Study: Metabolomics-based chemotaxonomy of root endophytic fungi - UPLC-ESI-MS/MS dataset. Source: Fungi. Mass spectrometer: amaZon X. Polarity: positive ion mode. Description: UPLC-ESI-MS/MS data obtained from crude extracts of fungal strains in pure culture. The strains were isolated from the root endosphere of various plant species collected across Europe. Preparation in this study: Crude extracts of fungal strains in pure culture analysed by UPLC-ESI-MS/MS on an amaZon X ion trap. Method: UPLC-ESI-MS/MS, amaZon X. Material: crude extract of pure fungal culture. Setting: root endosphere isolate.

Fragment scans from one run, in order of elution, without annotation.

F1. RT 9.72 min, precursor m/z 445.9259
mz=171.150 int=1015
mz=194.144 int=812
mz=196.127 int=1214
mz=214.082 int=1002
mz=239.179 int=618
mz=241.173 int=2047
mz=243.160 int=720
mz=285.172 int=1277
mz=298.196 int=978
mz=316.218 int=3664
mz=317.233 int=860
mz=334.201 int=913
mz=356.230 int=964
mz=400.280 int=699
mz=408.240 int=2264
mz=409.245 int=676
mz=410.241 int=4062
mz=411.211 int=636
mz=426.252 int=8822
mz=427.231 int=3210
mz=428.248 int=9999
mz=429.264 int=1888

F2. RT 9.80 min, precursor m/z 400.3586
mz=170.147 int=1226
mz=171.098 int=110
mz=213.114 int=129
mz=214.070 int=398
mz=340.243 int=899
mz=341.203 int=272
mz=354.199 int=333
mz=358.212 int=234
mz=364.218 int=961
mz=365.231 int=377
mz=382.197 int=9999
mz=383.188 int=2622
mz=384.245 int=125

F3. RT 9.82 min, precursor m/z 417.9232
mz=156.092 int=690
mz=200.068 int=573
mz=210.006 int=492
mz=214.085 int=1583
mz=215.076 int=568
mz=236.182 int=546
mz=261.115 int=492
mz=290.095 int=467
mz=328.212 int=1590
mz=329.219 int=560
mz=356.235 int=1385
mz=364.213 int=815
mz=368.201 int=624
mz=374.224 int=622
mz=380.253 int=1878
mz=381.284 int=810
mz=382.247 int=4253
mz=383.254 int=1014
mz=398.255 int=6835
mz=399.226 int=2539
mz=400.210 int=9999
mz=401.206 int=1312

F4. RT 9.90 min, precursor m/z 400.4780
mz=170.138 int=1728
mz=171.022 int=124
mz=213.148 int=288
mz=214.107 int=211
mz=340.220 int=676
mz=341.316 int=224
mz=354.295 int=363
mz=355.256 int=101
mz=364.217 int=1022
mz=365.183 int=253
mz=370.194 int=370
mz=382.201 int=9999
mz=383.191 int=2409
mz=384.197 int=188

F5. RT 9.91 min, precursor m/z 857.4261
mz=422.203 int=1824
mz=423.180 int=350
mz=424.194 int=121
mz=438.242 int=1440
mz=439.212 int=668
mz=440.205 int=9999
mz=441.252 int=1384
mz=442.227 int=274

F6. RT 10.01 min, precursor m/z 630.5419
mz=206.128 int=887
mz=352.228 int=518
mz=370.214 int=8891
mz=371.202 int=1247
mz=378.176 int=4885
mz=379.153 int=1221
mz=382.164 int=986
mz=396.209 int=6030
mz=397.196 int=1322
mz=398.266 int=499
mz=422.181 int=1229
mz=423.137 int=525
mz=424.244 int=743
mz=440.216 int=1124
mz=516.338 int=610
mz=540.003 int=346
mz=568.352 int=544
mz=576.286 int=536
mz=594.271 int=1431
mz=595.305 int=663
mz=612.298 int=9999
mz=613.280 int=3296

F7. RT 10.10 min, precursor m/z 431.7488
mz=272.176 int=121
mz=342.189 int=392
mz=378.223 int=143
mz=386.206 int=232
mz=394.259 int=151
mz=396.253 int=978
mz=397.234 int=147
mz=398.157 int=338
mz=412.276 int=2695
mz=413.323 int=702
mz=414.247 int=9999
mz=415.210 int=3044

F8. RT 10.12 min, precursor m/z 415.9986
mz=182.190 int=657
mz=200.106 int=1066
mz=214.062 int=590
mz=215.154 int=557
mz=217.176 int=413
mz=233.122 int=372
mz=243.204 int=757
mz=302.175 int=437
mz=324.143 int=550
mz=326.224 int=554
mz=342.198 int=4868
mz=343.189 int=1135
mz=344.177 int=626
mz=370.226 int=872
mz=374.296 int=612
mz=378.192 int=814
mz=380.231 int=2265
mz=386.172 int=407
mz=396.217 int=9999
mz=397.240 int=2600
mz=398.229 int=7929
mz=399.255 int=829

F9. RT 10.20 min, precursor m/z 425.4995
mz=217.144 int=909
mz=223.114 int=1049
mz=237.188 int=877
mz=255.148 int=889
mz=281.202 int=1362
mz=283.145 int=2563
mz=300.182 int=1263
mz=301.154 int=2042
mz=319.222 int=1289
mz=323.228 int=1636
mz=335.265 int=982
mz=337.199 int=2827
mz=355.149 int=1054
mz=377.274 int=1937
mz=379.291 int=3579
mz=380.295 int=986
mz=389.282 int=1367
mz=395.268 int=1573
mz=397.273 int=1418
mz=406.236 int=862
mz=407.272 int=9999
mz=408.276 int=3249

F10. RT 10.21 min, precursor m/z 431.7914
mz=196.099 int=2423
mz=214.091 int=625
mz=215.091 int=544
mz=217.161 int=415
mz=342.161 int=627
mz=358.186 int=377
mz=378.256 int=362
mz=380.204 int=1308
mz=381.219 int=550
mz=384.254 int=508
mz=386.170 int=471
mz=394.267 int=3918
mz=395.260 int=952
mz=396.193 int=1875
mz=397.170 int=454
mz=397.458 int=402
mz=398.151 int=7114
mz=399.204 int=1489
mz=412.234 int=9999
mz=413.223 int=3122
mz=414.221 int=6996
mz=415.239 int=1143

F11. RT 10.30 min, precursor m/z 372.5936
mz=116.152 int=7050
mz=265.294 int=392
mz=266.223 int=134
mz=270.335 int=188
mz=282.268 int=3994
mz=283.294 int=702
mz=300.298 int=9999
mz=301.289 int=1736
mz=310.275 int=110
mz=324.355 int=106
mz=336.262 int=734
mz=354.336 int=2854
mz=355.322 int=743
mz=356.295 int=115

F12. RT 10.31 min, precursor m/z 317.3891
mz=149.194 int=377
mz=161.132 int=386
mz=169.080 int=1006
mz=187.162 int=520
mz=213.109 int=353
mz=215.207 int=2854
mz=221.061 int=1048
mz=225.148 int=1401
mz=229.122 int=790
mz=239.153 int=4394
mz=240.227 int=740
mz=243.151 int=9999
mz=244.163 int=1252
mz=257.184 int=3549
mz=258.214 int=664
mz=267.143 int=1362
mz=273.131 int=886
mz=285.164 int=3459
mz=286.085 int=464
mz=299.252 int=1776
mz=300.178 int=846
mz=303.087 int=771

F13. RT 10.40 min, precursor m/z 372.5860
mz=116.148 int=6254
mz=117.116 int=377
mz=249.053 int=132
mz=264.309 int=190
mz=265.223 int=177
mz=267.195 int=108
mz=282.328 int=3154
mz=283.269 int=1647
mz=284.307 int=104
mz=285.131 int=319
mz=285.280 int=138
mz=286.167 int=113
mz=288.053 int=118
mz=299.860 int=288
mz=300.278 int=9999
mz=301.276 int=1863
mz=302.168 int=505
mz=335.209 int=140
mz=336.333 int=882
mz=353.203 int=201
mz=354.352 int=3147
mz=355.262 int=556

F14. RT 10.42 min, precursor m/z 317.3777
mz=169.110 int=2195
mz=215.164 int=5912
mz=221.006 int=1335
mz=222.147 int=967
mz=225.198 int=3676
mz=229.139 int=1517
mz=230.084 int=911
mz=239.164 int=3703
mz=240.111 int=988
mz=243.122 int=9999
mz=244.159 int=903
mz=257.241 int=1943
mz=267.093 int=1055
mz=273.252 int=1073
mz=285.132 int=6581
mz=286.036 int=844
mz=299.154 int=2320
mz=300.139 int=828
mz=302.107 int=1235
mz=303.155 int=1340
mz=303.302 int=721
mz=304.037 int=959

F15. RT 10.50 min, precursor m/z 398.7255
mz=140.101 int=230
mz=147.168 int=207
mz=170.138 int=327
mz=196.057 int=338
mz=197.035 int=111
mz=200.106 int=562
mz=203.138 int=251
mz=214.077 int=9999
mz=214.751 int=141
mz=215.049 int=958
mz=286.063 int=121
mz=314.220 int=364
mz=340.243 int=158
mz=342.171 int=314
mz=354.221 int=111
mz=364.184 int=127
mz=370.240 int=428
mz=371.172 int=124
mz=379.209 int=159
mz=380.241 int=1506
mz=381.249 int=393
mz=382.239 int=1587

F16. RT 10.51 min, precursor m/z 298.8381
mz=125.141 int=367
mz=126.842 int=502
mz=149.084 int=959
mz=155.116 int=830
mz=180.022 int=985
mz=185.927 int=475
mz=193.084 int=1537
mz=200.241 int=542
mz=215.178 int=792
mz=230.083 int=384
mz=239.053 int=301
mz=240.146 int=408
mz=243.053 int=587
mz=251.107 int=533
mz=257.022 int=542
mz=268.291 int=9999
mz=269.185 int=1017
mz=277.303 int=479
mz=279.088 int=1593
mz=279.250 int=408
mz=294.335 int=486
mz=295.989 int=496

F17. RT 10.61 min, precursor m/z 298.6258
mz=177.089 int=3515
mz=196.112 int=464
mz=225.053 int=1360
mz=225.243 int=2780
mz=238.926 int=655
mz=243.115 int=2624
mz=252.236 int=660
mz=253.178 int=2588
mz=261.116 int=2110
mz=279.190 int=9999
mz=280.092 int=9281

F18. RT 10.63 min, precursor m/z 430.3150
mz=196.139 int=1863
mz=197.160 int=183
mz=214.090 int=2002
mz=215.103 int=450
mz=217.114 int=584
mz=243.101 int=348
mz=244.118 int=324
mz=356.119 int=347
mz=357.149 int=335
mz=382.236 int=186
mz=384.292 int=1009
mz=385.310 int=507
mz=386.200 int=577
mz=394.287 int=5092
mz=395.250 int=1622
mz=400.244 int=288
mz=401.257 int=311
mz=410.245 int=856
mz=411.315 int=1529
mz=412.249 int=9999
mz=413.218 int=2097
mz=414.134 int=250

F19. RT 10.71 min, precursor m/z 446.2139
mz=215.149 int=330
mz=258.196 int=105
mz=330.211 int=482
mz=331.104 int=107
mz=356.253 int=362
mz=392.278 int=430
mz=393.273 int=189
mz=396.319 int=109
mz=401.233 int=123
mz=410.233 int=1714
mz=411.274 int=550
mz=414.284 int=118
mz=426.275 int=1117
mz=427.348 int=356
mz=428.257 int=9999
mz=429.228 int=2881

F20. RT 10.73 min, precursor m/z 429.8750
mz=170.067 int=478
mz=187.188 int=282
mz=196.103 int=2756
mz=197.058 int=629
mz=199.237 int=322
mz=214.086 int=5268
mz=215.063 int=709
mz=217.199 int=726
mz=233.111 int=677
mz=243.185 int=424
mz=338.172 int=529
mz=356.205 int=6230
mz=357.228 int=1384
mz=384.243 int=1355
mz=392.258 int=852
mz=394.274 int=5043
mz=395.249 int=1474
mz=400.316 int=401
mz=410.242 int=9999
mz=411.231 int=2871
mz=412.215 int=9989
mz=413.240 int=2235

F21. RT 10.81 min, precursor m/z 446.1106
mz=214.061 int=722
mz=330.251 int=541
mz=343.178 int=434
mz=356.203 int=602
mz=358.204 int=552
mz=368.227 int=677
mz=372.203 int=566
mz=386.257 int=670
mz=392.231 int=801
mz=396.229 int=863
mz=397.235 int=632
mz=398.315 int=561
mz=400.289 int=662
mz=410.246 int=3667
mz=411.273 int=909
mz=414.177 int=1435
mz=415.168 int=552
mz=416.233 int=578
mz=426.240 int=5078
mz=427.295 int=1885
mz=428.257 int=9999
mz=429.252 int=2929

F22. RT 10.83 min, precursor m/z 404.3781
mz=161.128 int=114
mz=206.165 int=262
mz=243.246 int=472
mz=244.112 int=183
mz=257.238 int=117
mz=261.134 int=1306
mz=262.248 int=233
mz=284.233 int=122
mz=285.252 int=467
mz=286.179 int=174
mz=302.234 int=4887
mz=303.184 int=5073
mz=304.181 int=705
mz=320.178 int=9999
mz=320.808 int=251
mz=321.162 int=2070
mz=321.970 int=135
mz=358.226 int=122
mz=386.177 int=2539
mz=387.151 int=449

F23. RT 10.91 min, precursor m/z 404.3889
mz=243.221 int=673
mz=261.118 int=1339
mz=262.131 int=218
mz=267.258 int=110
mz=284.177 int=274
mz=285.186 int=525
mz=301.837 int=301
mz=302.208 int=4453
mz=303.184 int=5346
mz=304.158 int=828
mz=320.163 int=9999
mz=321.169 int=1271
mz=368.258 int=172
mz=384.258 int=150
mz=385.382 int=247
mz=386.216 int=2197
mz=387.253 int=371

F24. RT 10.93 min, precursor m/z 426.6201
mz=170.136 int=126
mz=182.117 int=124
mz=196.120 int=114
mz=214.133 int=400
mz=215.196 int=302
mz=233.164 int=897
mz=324.148 int=117
mz=325.143 int=9999
mz=326.168 int=2549
mz=327.253 int=128
mz=338.153 int=118
mz=343.202 int=281
mz=354.240 int=172
mz=356.210 int=371
mz=382.280 int=181
mz=384.151 int=201
mz=390.180 int=181
mz=392.244 int=455
mz=407.259 int=226
mz=408.224 int=3862
mz=409.246 int=1201
mz=410.252 int=1870

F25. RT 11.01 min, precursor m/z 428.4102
mz=170.121 int=602
mz=214.096 int=1647
mz=215.145 int=2459
mz=216.194 int=314
mz=233.185 int=3210
mz=234.216 int=497
mz=259.211 int=458
mz=324.371 int=436
mz=325.135 int=2348
mz=326.189 int=1036
mz=338.122 int=348
mz=356.170 int=6293
mz=357.162 int=1157
mz=382.216 int=369
mz=392.204 int=1240
mz=393.240 int=434
mz=400.267 int=1822
mz=401.296 int=812
mz=408.268 int=435
mz=410.247 int=9999
mz=411.216 int=2812
mz=412.216 int=561

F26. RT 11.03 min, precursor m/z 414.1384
mz=154.089 int=2442
mz=161.180 int=893
mz=180.069 int=1548
mz=182.013 int=678
mz=189.114 int=434
mz=214.075 int=2253
mz=215.135 int=734
mz=243.147 int=1231
mz=261.164 int=1216
mz=300.171 int=557
mz=324.200 int=461
mz=325.122 int=1617
mz=326.099 int=485
mz=342.178 int=1197
mz=352.224 int=424
mz=368.176 int=1511
mz=378.231 int=2038
mz=384.263 int=413
mz=394.232 int=1870
mz=395.285 int=765
mz=396.215 int=9999
mz=397.214 int=807

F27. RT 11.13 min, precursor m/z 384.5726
mz=142.115 int=512
mz=143.122 int=224
mz=154.141 int=503
mz=168.131 int=236
mz=186.067 int=1637
mz=199.181 int=296
mz=213.177 int=1770
mz=214.172 int=451
mz=215.204 int=365
mz=217.161 int=489
mz=225.146 int=387
mz=231.183 int=393
mz=243.177 int=265
mz=262.084 int=239
mz=272.107 int=350
mz=285.160 int=325
mz=342.148 int=259
mz=356.234 int=1568
mz=357.210 int=615
mz=366.231 int=9999
mz=367.218 int=2505
mz=368.233 int=325

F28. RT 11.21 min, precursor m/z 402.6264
mz=247.164 int=113
mz=261.137 int=131
mz=271.131 int=109
mz=288.149 int=123
mz=302.131 int=244
mz=303.190 int=175
mz=320.231 int=398
mz=330.202 int=195
mz=356.229 int=227
mz=366.245 int=1158
mz=367.241 int=313
mz=384.239 int=9999
mz=385.217 int=2815
mz=386.222 int=353

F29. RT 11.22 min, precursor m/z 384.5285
mz=156.119 int=718
mz=168.037 int=312
mz=186.066 int=282
mz=187.108 int=372
mz=199.111 int=574
mz=200.083 int=4528
mz=201.041 int=322
mz=203.186 int=961
mz=211.163 int=328
mz=213.112 int=315
mz=217.036 int=240
mz=229.166 int=529
mz=253.165 int=258
mz=276.161 int=242
mz=286.128 int=391
mz=328.187 int=669
mz=339.154 int=337
mz=348.213 int=270
mz=356.227 int=3877
mz=357.214 int=814
mz=366.207 int=9999
mz=367.218 int=2208

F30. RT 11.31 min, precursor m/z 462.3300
mz=146.138 int=963
mz=227.207 int=341
mz=253.135 int=880
mz=257.142 int=650
mz=271.163 int=1135
mz=299.158 int=854
mz=317.147 int=491
mz=348.071 int=315
mz=372.197 int=345
mz=398.231 int=1344
mz=399.282 int=380
mz=402.194 int=757
mz=408.254 int=458
mz=412.273 int=447
mz=416.247 int=2429
mz=417.208 int=581
mz=426.249 int=2073
mz=427.232 int=455
mz=442.243 int=1423
mz=443.239 int=450
mz=444.254 int=9999
mz=445.220 int=2710
